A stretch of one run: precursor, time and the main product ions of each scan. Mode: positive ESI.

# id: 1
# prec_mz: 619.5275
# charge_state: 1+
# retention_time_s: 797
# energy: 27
(234.220,2)
(235.223,1)
(341.302,1)
(601.571,1)
(619.523,100)
$$$$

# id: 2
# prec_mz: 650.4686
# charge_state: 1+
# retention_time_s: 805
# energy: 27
(338.339,1)
(339.323,1)
(348.177,1)
(349.181,1)
(442.292,3)
(443.295,5)
(444.298,3)
(593.398,1)
(594.401,2)
(650.464,100)
$$$$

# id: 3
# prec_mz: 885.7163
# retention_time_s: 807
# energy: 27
(95.085,1)
(210.184,1)
(335.217,12)
(551.501,2)
(552.505,2)
(593.509,1)
(594.514,3)
(629.471,13)
(797.619,1)
(885.709,100)
$$$$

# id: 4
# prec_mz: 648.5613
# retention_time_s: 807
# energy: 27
(147.116,10)
(291.113,9)
(347.175,27)
(348.178,24)
(385.227,9)
(386.230,12)
(441.289,49)
(442.292,100)
(592.396,36)
$$$$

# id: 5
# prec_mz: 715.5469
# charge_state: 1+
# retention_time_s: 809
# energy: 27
(90.976,4)
(148.841,2)
(329.241,2)
(647.554,100)
$$$$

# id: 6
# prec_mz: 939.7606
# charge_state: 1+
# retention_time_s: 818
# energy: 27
(335.217,7)
(337.233,5)
(603.532,1)
(655.486,5)
(657.502,9)
(939.756,100)
$$$$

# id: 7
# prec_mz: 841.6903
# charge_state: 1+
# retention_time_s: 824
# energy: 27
(184.072,10)
(185.076,1)
(265.176,1)
(293.207,2)
(319.222,10)
(523.469,1)
(559.430,1)
(585.444,9)
(613.476,6)
(841.684,100)
$$$$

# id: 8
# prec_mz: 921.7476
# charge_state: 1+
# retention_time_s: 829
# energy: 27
(319.222,5)
(320.225,2)
(321.238,7)
(603.523,2)
(604.528,1)
(638.479,2)
(639.490,12)
(640.495,2)
(641.505,7)
(921.742,100)
$$$$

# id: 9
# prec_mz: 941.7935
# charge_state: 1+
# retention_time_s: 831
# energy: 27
(81.069,14)
(337.232,100)
(406.410,14)
(615.501,12)
(629.546,15)
(630.550,22)
(643.525,18)
(644.532,25)
(657.502,90)
(659.516,63)
$$$$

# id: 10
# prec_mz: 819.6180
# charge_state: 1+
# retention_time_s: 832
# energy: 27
(86.096,1)
(91.067,4)
(91.070,1)
(124.999,1)
(184.072,38)
(185.076,8)
(186.076,6)
(407.051,1)
(530.572,1)
(819.612,100)
$$$$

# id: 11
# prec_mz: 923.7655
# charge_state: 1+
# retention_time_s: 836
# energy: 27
(319.222,3)
(320.225,2)
(321.238,5)
(322.241,2)
(639.490,2)
(640.495,4)
(641.504,11)
(642.511,1)
(643.518,3)
(923.756,100)
$$$$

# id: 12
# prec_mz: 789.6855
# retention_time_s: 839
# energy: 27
(86.096,3)
(124.999,2)
(184.072,100)
(185.076,8)
$$$$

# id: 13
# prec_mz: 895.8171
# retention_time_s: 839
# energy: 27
(319.222,70)
(321.238,49)
(577.515,26)
(578.519,48)
(579.522,15)
(597.481,12)
(604.534,19)
(613.476,45)
(615.492,31)
(639.492,100)
$$$$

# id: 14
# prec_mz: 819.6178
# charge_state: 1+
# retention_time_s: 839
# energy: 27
(91.067,4)
(184.072,59)
(185.076,13)
(186.076,10)
(520.441,10)
(521.444,17)
(522.446,10)
(601.506,7)
(602.509,8)
(819.611,100)
$$$$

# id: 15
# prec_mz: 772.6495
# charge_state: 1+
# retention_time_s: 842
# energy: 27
(89.005,9)
(91.038,1)
(115.021,28)
(143.015,100)
(161.026,5)
(184.072,19)
(413.306,6)
$$$$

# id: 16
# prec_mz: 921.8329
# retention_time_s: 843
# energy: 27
(319.222,51)
(321.238,23)
(603.531,24)
(604.534,42)
(605.539,7)
(606.544,7)
(621.532,9)
(625.512,7)
(639.492,100)
(641.507,23)
$$$$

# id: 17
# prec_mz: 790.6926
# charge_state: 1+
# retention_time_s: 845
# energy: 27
(184.072,100)
(185.076,8)
(491.406,10)
(493.422,22)
(517.421,7)
(519.437,14)
(547.468,11)
(573.484,7)
(575.499,11)
(601.515,8)
$$$$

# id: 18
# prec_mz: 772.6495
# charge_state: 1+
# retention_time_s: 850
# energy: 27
(89.005,9)
(115.021,30)
(143.015,100)
(161.025,5)
(184.072,45)
(207.100,8)
(413.306,8)
(772.645,3)
$$$$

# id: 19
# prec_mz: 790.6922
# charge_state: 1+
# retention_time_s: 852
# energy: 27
(95.085,5)
(184.072,100)
(185.076,9)
(491.406,7)
(493.422,14)
(517.421,7)
(519.437,8)
(547.468,8)
(575.499,7)
(577.515,13)
$$$$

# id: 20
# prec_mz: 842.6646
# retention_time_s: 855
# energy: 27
(81.069,3)
(95.085,5)
(121.100,4)
(184.072,100)
(263.235,4)
(337.271,4)
(545.453,26)
(573.484,4)
(599.499,20)
(601.515,8)
$$$$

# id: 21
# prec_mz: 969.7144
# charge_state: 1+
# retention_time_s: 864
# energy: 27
(148.838,1)
(148.850,1)
(599.498,7)
(621.423,1)
(621.481,21)
(901.719,100)
$$$$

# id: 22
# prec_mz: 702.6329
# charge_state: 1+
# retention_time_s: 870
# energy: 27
(89.005,17)
(91.001,8)
(115.021,32)
(116.024,8)
(117.016,15)
(143.015,100)
(144.019,30)
(145.011,55)
(161.026,8)
(414.309,5)
$$$$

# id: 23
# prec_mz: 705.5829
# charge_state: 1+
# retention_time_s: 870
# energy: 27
(145.011,1)
(705.578,100)
$$$$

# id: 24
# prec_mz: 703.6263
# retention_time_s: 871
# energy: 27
(89.005,12)
(91.001,17)
(115.021,23)
(116.024,8)
(117.016,30)
(143.015,66)
(144.019,30)
(145.011,100)
(146.014,16)
(163.022,8)
$$$$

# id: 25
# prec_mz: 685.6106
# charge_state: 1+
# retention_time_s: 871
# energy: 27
(89.005,24)
(91.001,11)
(115.021,40)
(116.024,9)
(117.016,21)
(143.015,100)
(144.019,31)
(145.011,54)
(161.026,7)
(163.021,3)
$$$$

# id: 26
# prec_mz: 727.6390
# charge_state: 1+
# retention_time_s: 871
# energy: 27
(143.015,49)
(147.154,26)
(148.825,33)
(148.835,49)
(148.846,74)
(148.857,38)
(148.866,29)
(197.041,27)
(330.883,29)
(692.661,100)
$$$$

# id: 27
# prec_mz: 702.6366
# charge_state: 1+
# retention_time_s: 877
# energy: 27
(89.005,18)
(91.001,8)
(115.021,32)
(116.024,7)
(117.016,16)
(143.015,100)
(144.019,30)
(145.011,53)
(161.026,7)
(415.305,5)
$$$$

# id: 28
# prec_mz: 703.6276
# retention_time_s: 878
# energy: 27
(89.005,12)
(91.001,17)
(115.021,20)
(116.024,7)
(117.016,28)
(143.015,62)
(144.019,31)
(145.011,100)
(146.014,17)
(163.022,8)
$$$$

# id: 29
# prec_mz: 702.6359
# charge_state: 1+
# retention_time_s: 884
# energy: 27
(89.005,17)
(91.001,9)
(115.021,33)
(116.024,8)
(117.016,16)
(143.015,100)
(144.019,31)
(145.011,54)
(161.026,7)
(414.309,5)
$$$$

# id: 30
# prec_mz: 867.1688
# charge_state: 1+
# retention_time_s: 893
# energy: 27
(81.069,12)
(371.169,11)
(551.500,40)
(556.267,9)
(575.499,20)
(577.517,15)
(578.518,55)
(579.527,100)
(593.510,28)
(671.161,10)
$$$$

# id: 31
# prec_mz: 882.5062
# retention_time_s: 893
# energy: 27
(95.072,61)
(238.862,59)
(320.711,59)
(334.660,63)
(417.738,65)
(432.212,72)
(479.515,65)
(600.496,67)
(601.504,94)
(626.510,100)
$$$$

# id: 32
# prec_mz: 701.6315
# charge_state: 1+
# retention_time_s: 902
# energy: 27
(89.005,15)
(115.021,30)
(116.024,5)
(143.015,100)
(144.019,15)
(161.025,9)
(179.036,3)
(406.299,2)
(413.305,4)
(414.310,5)
$$$$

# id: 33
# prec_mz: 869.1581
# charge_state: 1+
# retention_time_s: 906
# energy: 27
(129.881,76)
(189.090,83)
(408.217,97)
(609.899,97)
(653.490,100)
(780.511,86)
$$$$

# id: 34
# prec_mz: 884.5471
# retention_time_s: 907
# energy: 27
(84.968,46)
(133.061,38)
(165.032,36)
(169.014,40)
(475.167,39)
(587.536,100)
(601.505,81)
(602.510,55)
(627.520,70)
$$$$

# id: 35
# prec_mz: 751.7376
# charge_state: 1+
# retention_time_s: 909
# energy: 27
(255.230,9)
(256.233,5)
(283.261,18)
(284.265,11)
(311.292,6)
(467.462,4)
(494.490,7)
(495.493,12)
(523.524,7)
(751.732,100)
$$$$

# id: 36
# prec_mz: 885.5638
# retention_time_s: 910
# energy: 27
(97.941,42)
(406.781,39)
(406.828,39)
(406.870,50)
(406.902,61)
(406.931,51)
(594.171,38)
(601.517,69)
(602.516,55)
(603.532,100)
$$$$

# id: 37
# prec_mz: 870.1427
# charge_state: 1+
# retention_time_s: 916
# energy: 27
(184.072,100)
(565.515,12)
(577.515,10)
(585.480,5)
(587.497,13)
(591.529,7)
(595.546,4)
(599.496,16)
(613.511,19)
(627.530,4)
$$$$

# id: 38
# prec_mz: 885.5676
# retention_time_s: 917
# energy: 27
(101.003,25)
(133.126,25)
(408.296,25)
(408.329,34)
(427.261,28)
(599.499,61)
(600.504,100)
(601.516,84)
(602.517,75)
(603.530,36)
$$$$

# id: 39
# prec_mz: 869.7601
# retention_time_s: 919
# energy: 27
(148.836,3)
(148.848,6)
(184.072,4)
(565.515,3)
(585.482,4)
(587.498,4)
(591.529,3)
(599.497,8)
(613.513,6)
(869.750,100)
$$$$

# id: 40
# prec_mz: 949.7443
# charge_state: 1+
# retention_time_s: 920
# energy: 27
(148.823,3)
(148.834,3)
(148.846,4)
(148.856,3)
(577.515,7)
(578.518,5)
(599.499,7)
(603.528,3)
(625.514,6)
(881.751,100)
$$$$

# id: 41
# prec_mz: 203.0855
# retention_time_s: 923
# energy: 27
(80.993,15)
(105.796,15)
(127.824,14)
(153.586,15)
(168.375,15)
(173.502,100)
(192.360,15)
$$$$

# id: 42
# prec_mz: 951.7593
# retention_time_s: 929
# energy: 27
(148.824,2)
(148.846,3)
(577.515,4)
(578.518,2)
(579.530,3)
(599.497,6)
(601.511,4)
(605.546,4)
(627.525,6)
(883.766,100)
$$$$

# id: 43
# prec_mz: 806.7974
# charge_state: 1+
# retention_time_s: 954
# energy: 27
(255.230,2)
(283.261,26)
(311.292,20)
(522.521,14)
(550.552,19)
(578.584,1)
(623.498,2)
(687.126,1)
(747.494,1)
(806.791,100)
$$$$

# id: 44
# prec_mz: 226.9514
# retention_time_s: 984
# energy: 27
(90.976,100)
(158.963,1)
(171.112,2)
$$$$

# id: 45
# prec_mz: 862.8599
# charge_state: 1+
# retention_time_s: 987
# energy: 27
(95.871,3)
(283.261,6)
(311.292,37)
(563.498,5)
(578.583,26)
(589.516,2)
(596.595,2)
(603.531,3)
(606.617,6)
(862.853,100)
$$$$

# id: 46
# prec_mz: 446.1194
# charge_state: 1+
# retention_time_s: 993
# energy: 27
(91.057,29)
(149.044,18)
(150.043,6)
(167.054,19)
(168.054,7)
(341.015,9)
(342.016,20)
(343.994,8)
(359.026,28)
(360.026,100)
$$$$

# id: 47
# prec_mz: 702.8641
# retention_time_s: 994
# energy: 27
(89.059,3)
(90.976,5)
(133.085,6)
(143.015,3)
(158.963,13)
(184.072,4)
(226.950,100)
(294.937,4)
(362.923,11)
(409.439,3)
$$$$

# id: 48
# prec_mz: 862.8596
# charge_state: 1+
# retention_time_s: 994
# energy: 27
(95.871,3)
(95.874,3)
(226.950,3)
(283.261,6)
(311.292,36)
(563.498,9)
(578.583,23)
(589.516,5)
(606.614,4)
(862.853,100)
$$$$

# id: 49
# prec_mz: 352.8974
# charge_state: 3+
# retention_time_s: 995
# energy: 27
(80.947,92)
(90.976,87)
(158.963,80)
(173.499,12)
(209.116,24)
(216.921,38)
(226.950,22)
(237.111,100)
(293.173,16)
(335.293,14)
$$$$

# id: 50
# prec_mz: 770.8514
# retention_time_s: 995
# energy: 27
(90.976,4)
(148.835,5)
(148.847,11)
(148.858,5)
(148.867,4)
(158.963,16)
(184.072,14)
(226.950,100)
(362.924,19)
(430.911,5)
$$$$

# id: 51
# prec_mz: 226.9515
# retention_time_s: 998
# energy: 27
(90.976,100)
(158.963,1)
(171.111,2)
$$$$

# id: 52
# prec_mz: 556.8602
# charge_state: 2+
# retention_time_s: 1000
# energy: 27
(89.059,6)
(90.976,7)
(133.085,12)
(158.963,16)
(173.502,12)
(177.111,6)
(216.921,81)
(226.950,100)
(352.895,11)
(371.225,8)
$$$$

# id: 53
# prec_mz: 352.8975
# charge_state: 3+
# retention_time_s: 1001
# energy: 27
(80.947,89)
(90.976,99)
(158.963,82)
(173.499,26)
(209.116,26)
(216.921,42)
(226.950,14)
(237.110,100)
(255.121,11)
(293.173,12)
$$$$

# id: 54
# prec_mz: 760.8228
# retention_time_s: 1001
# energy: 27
(86.096,2)
(90.976,1)
(124.999,1)
(158.963,4)
(184.072,100)
(185.075,3)
(216.921,10)
(226.950,18)
(352.895,7)
(420.883,2)
$$$$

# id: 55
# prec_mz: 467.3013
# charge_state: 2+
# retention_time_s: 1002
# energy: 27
(80.054,18)
(87.043,11)
(89.059,90)
(102.067,16)
(124.080,16)
(133.085,100)
(173.498,46)
(177.111,52)
(221.136,11)
(364.019,9)
$$$$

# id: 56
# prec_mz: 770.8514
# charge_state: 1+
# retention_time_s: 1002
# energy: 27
(158.963,12)
(184.072,10)
(226.950,100)
(294.936,4)
(362.923,24)
(407.875,5)
(407.912,4)
(430.911,6)
(717.825,3)
(768.161,3)
$$$$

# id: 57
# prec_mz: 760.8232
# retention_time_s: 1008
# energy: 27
(86.096,3)
(158.963,2)
(184.072,100)
(185.075,3)
(216.921,10)
(226.950,17)
(352.895,4)
(406.993,1)
(420.882,2)
$$$$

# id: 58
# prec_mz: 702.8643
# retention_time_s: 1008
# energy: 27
(89.059,6)
(90.976,4)
(133.085,5)
(143.015,4)
(158.963,16)
(184.072,4)
(226.950,100)
(294.938,3)
(304.973,3)
(362.925,11)
$$$$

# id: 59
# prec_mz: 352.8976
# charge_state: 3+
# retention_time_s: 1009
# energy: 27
(80.947,82)
(90.976,91)
(158.963,75)
(173.497,13)
(209.116,26)
(216.921,35)
(226.950,16)
(237.110,100)
(255.121,12)
(293.172,13)
$$$$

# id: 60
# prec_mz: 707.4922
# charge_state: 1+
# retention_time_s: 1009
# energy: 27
(154.193,78)
(226.950,95)
(257.239,70)
(263.047,77)
(406.364,90)
(495.262,100)
$$$$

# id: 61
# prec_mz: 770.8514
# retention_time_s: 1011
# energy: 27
(90.976,5)
(148.828,5)
(148.838,8)
(148.847,10)
(148.856,5)
(158.963,10)
(184.072,12)
(226.950,100)
(362.923,23)
(430.910,7)
$$$$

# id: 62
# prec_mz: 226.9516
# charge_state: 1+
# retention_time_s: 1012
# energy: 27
(90.976,100)
(158.963,1)
(171.112,2)
$$$$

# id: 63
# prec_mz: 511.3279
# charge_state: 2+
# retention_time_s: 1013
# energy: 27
(87.044,12)
(89.059,100)
(124.080,19)
(133.085,87)
(148.842,21)
(155.098,16)
(173.497,17)
(177.111,49)
(199.125,25)
(221.137,15)
$$$$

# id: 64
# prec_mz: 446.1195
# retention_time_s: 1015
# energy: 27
(89.059,6)
(91.057,31)
(149.044,19)
(167.054,23)
(168.054,7)
(325.984,8)
(342.016,18)
(343.994,8)
(359.026,35)
(360.026,100)
$$$$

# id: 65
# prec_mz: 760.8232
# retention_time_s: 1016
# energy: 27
(86.096,3)
(90.976,2)
(158.963,3)
(184.072,100)
(185.076,2)
(216.921,9)
(226.950,16)
(352.894,6)
(362.924,2)
(420.884,2)
$$$$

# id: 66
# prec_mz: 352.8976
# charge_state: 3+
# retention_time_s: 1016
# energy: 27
(80.947,91)
(90.976,97)
(158.963,86)
(173.502,20)
(209.116,27)
(216.921,46)
(226.950,18)
(237.110,100)
(255.122,13)
(293.174,12)
$$$$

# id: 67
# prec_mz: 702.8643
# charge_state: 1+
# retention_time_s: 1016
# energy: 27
(89.059,5)
(90.976,6)
(133.085,6)
(143.015,2)
(158.963,15)
(226.950,100)
(294.937,4)
(362.924,12)
(408.984,3)
(543.225,2)
$$$$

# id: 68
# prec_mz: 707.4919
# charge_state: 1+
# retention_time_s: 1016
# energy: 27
(284.303,92)
(406.459,83)
(461.009,80)
(551.323,100)
$$$$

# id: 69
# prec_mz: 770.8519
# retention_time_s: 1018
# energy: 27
(90.976,7)
(99.947,3)
(158.963,14)
(184.072,10)
(226.950,100)
(362.796,3)
(362.923,18)
(430.913,4)
(530.369,3)
(702.699,3)
$$$$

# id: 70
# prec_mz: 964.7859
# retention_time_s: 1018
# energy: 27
(216.921,51)
(226.950,100)
(352.894,75)
(362.923,37)
(420.882,51)
(430.912,29)
(578.519,40)
(664.630,30)
(665.628,34)
(691.652,41)
$$$$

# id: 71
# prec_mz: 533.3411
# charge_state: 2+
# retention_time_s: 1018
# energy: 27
(87.043,16)
(89.059,67)
(102.067,23)
(133.085,100)
(148.837,14)
(148.848,16)
(155.098,16)
(173.498,22)
(177.111,56)
(221.137,14)
$$$$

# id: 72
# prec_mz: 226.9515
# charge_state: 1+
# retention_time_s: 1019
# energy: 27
(90.976,100)
(158.963,1)
(171.111,2)
$$$$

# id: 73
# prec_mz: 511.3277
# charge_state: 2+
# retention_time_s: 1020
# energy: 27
(87.044,12)
(89.059,88)
(124.080,13)
(131.070,14)
(133.085,100)
(155.098,17)
(173.498,66)
(173.507,11)
(177.111,39)
(199.124,18)
$$$$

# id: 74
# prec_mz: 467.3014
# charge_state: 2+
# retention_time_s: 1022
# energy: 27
(87.043,17)
(89.059,100)
(102.067,17)
(133.085,98)
(148.843,21)
(148.854,13)
(155.097,13)
(173.498,22)
(177.111,37)
(199.124,15)
$$$$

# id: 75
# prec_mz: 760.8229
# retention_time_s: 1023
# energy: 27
(86.096,2)
(90.976,2)
(124.999,2)
(158.963,3)
(184.072,100)
(185.075,2)
(216.921,14)
(226.950,22)
(352.895,6)
(420.883,2)
$$$$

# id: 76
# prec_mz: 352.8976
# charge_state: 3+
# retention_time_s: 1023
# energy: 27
(80.947,100)
(90.976,90)
(158.963,81)
(209.116,24)
(216.921,43)
(226.950,14)
(237.110,96)
(255.121,15)
(293.173,18)
(335.292,14)
$$$$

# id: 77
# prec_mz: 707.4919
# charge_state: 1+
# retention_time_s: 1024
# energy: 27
(88.959,71)
(143.978,61)
(173.913,66)
(194.207,64)
(256.982,84)
(287.079,72)
(464.378,85)
(466.126,80)
(551.327,100)
(565.036,82)
$$$$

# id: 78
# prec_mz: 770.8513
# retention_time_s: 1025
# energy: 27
(90.976,3)
(158.963,10)
(184.072,11)
(226.950,100)
(294.937,5)
(355.787,3)
(362.924,14)
(406.275,3)
(406.305,3)
(430.912,5)
$$$$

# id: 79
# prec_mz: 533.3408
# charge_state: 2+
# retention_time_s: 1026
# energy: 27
(80.054,8)
(87.043,10)
(89.059,71)
(133.085,100)
(155.098,18)
(173.502,24)
(177.111,38)
(199.124,18)
(221.137,9)
(963.109,8)
$$$$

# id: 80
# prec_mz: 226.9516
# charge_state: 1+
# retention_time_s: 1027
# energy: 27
(90.976,100)
(158.963,1)
(171.112,2)
$$$$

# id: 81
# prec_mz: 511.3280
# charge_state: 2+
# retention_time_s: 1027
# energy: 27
(87.044,16)
(89.059,77)
(102.067,20)
(124.080,17)
(129.054,14)
(133.085,100)
(155.098,24)
(173.502,33)
(177.111,48)
(221.137,15)
$$$$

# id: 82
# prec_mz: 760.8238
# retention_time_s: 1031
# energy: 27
(86.096,3)
(124.999,2)
(158.963,3)
(184.072,100)
(185.075,2)
(216.921,12)
(226.950,22)
(352.895,7)
(362.924,2)
(420.882,2)
$$$$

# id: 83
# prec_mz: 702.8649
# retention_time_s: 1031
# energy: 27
(89.059,5)
(90.976,7)
(133.085,6)
(143.015,2)
(158.963,15)
(184.072,3)
(226.950,100)
(294.937,3)
(362.924,13)
(409.155,2)
$$$$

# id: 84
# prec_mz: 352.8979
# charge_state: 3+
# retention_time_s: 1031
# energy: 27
(80.947,79)
(90.976,85)
(158.963,68)
(173.497,20)
(209.115,22)
(216.921,41)
(226.950,19)
(237.110,100)
(255.120,12)
(293.172,13)
$$$$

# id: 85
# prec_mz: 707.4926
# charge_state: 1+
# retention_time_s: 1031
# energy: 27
(82.082,85)
(118.925,81)
(408.045,73)
(408.111,76)
(469.562,77)
(472.180,76)
(573.738,72)
(607.389,100)
(633.081,78)
(658.434,72)
$$$$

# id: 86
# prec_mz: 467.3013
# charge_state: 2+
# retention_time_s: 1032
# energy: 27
(87.043,14)
(89.059,96)
(102.067,27)
(124.080,13)
(133.085,100)
(155.098,19)
(173.494,24)
(173.504,53)
(177.111,56)
(221.136,24)
$$$$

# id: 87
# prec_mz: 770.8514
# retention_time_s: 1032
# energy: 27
(90.976,6)
(158.963,12)
(184.072,9)
(226.950,100)
(294.937,7)
(304.973,3)
(362.923,20)
(406.470,3)
(430.912,5)
(765.981,3)
$$$$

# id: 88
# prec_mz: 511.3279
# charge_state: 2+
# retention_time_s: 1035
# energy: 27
(87.043,14)
(89.059,86)
(102.067,19)
(124.080,13)
(133.085,100)
(173.495,15)
(173.505,20)
(177.111,43)
(199.124,19)
(221.137,16)
$$$$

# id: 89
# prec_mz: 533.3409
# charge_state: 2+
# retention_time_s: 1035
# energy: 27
(87.044,16)
(89.059,77)
(102.067,25)
(124.080,17)
(133.085,100)
(155.098,16)
(173.503,14)
(177.111,57)
(199.124,14)
(221.137,27)
$$$$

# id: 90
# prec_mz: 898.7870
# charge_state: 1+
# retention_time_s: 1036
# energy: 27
(81.069,6)
(109.100,5)
(184.072,100)
(226.950,11)
(245.226,4)
(263.236,6)
(354.893,9)
(422.880,5)
(599.499,33)
(601.515,57)
$$$$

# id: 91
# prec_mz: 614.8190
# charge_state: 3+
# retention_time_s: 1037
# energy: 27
(89.059,12)
(133.085,21)
(158.963,10)
(173.503,10)
(216.921,100)
(226.950,52)
(342.866,24)
(352.895,19)
(410.854,17)
(415.251,18)
$$$$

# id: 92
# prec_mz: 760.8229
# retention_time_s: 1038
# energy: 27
(86.096,2)
(124.999,1)
(158.963,2)
(184.072,100)
(185.075,4)
(216.921,14)
(226.950,20)
(352.895,9)
(406.367,1)
(420.883,3)
$$$$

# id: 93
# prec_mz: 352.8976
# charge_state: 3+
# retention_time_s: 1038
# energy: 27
(80.947,98)
(90.976,93)
(158.963,79)
(173.502,31)
(209.116,29)
(216.921,48)
(226.950,17)
(237.110,100)
(255.121,18)
(293.173,18)
$$$$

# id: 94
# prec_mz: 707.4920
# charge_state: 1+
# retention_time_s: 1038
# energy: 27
(77.089,85)
(128.149,100)
(161.143,99)
(185.087,77)
(224.948,99)
(298.913,85)
$$$$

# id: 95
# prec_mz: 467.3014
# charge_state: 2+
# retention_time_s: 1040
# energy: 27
(87.043,14)
(89.059,98)
(102.067,25)
(124.080,14)
(133.085,100)
(155.098,15)
(173.497,51)
(173.506,18)
(177.111,32)
(221.137,18)
$$$$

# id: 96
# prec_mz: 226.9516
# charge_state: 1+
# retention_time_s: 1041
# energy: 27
(90.976,100)
(158.963,1)
(171.112,2)
$$$$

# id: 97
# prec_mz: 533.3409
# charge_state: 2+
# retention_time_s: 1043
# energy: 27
(87.043,17)
(89.059,93)
(102.067,13)
(133.085,100)
(155.098,18)
(173.499,48)
(177.111,57)
(199.124,19)
(221.137,22)
(740.691,8)
$$$$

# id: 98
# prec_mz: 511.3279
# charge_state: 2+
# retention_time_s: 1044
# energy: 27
(87.043,14)
(89.059,95)
(102.067,18)
(133.085,100)
(148.847,19)
(155.098,11)
(173.501,24)
(177.111,56)
(199.124,20)
(221.137,17)
$$$$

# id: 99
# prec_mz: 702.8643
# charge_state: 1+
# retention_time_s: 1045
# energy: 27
(89.059,4)
(90.976,6)
(133.085,3)
(158.963,12)
(177.111,2)
(184.072,2)
(226.950,100)
(294.938,2)
(362.924,13)
(430.912,4)
$$$$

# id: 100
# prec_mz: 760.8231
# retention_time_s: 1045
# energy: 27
(86.096,2)
(124.999,2)
(158.963,3)
(184.072,100)
(185.076,2)
(216.921,13)
(226.950,22)
(294.937,2)
(352.895,7)
(420.882,2)
$$$$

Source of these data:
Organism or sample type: Helicoverpa armigera
MS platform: Thermo Fusion Tribrid Orbitrap
Medium: artificial diet
Time: late response (48 h)
Method: positive mode
Material: whole larvae
Treatment: artificial diet (control)
Run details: sample source: Late
Data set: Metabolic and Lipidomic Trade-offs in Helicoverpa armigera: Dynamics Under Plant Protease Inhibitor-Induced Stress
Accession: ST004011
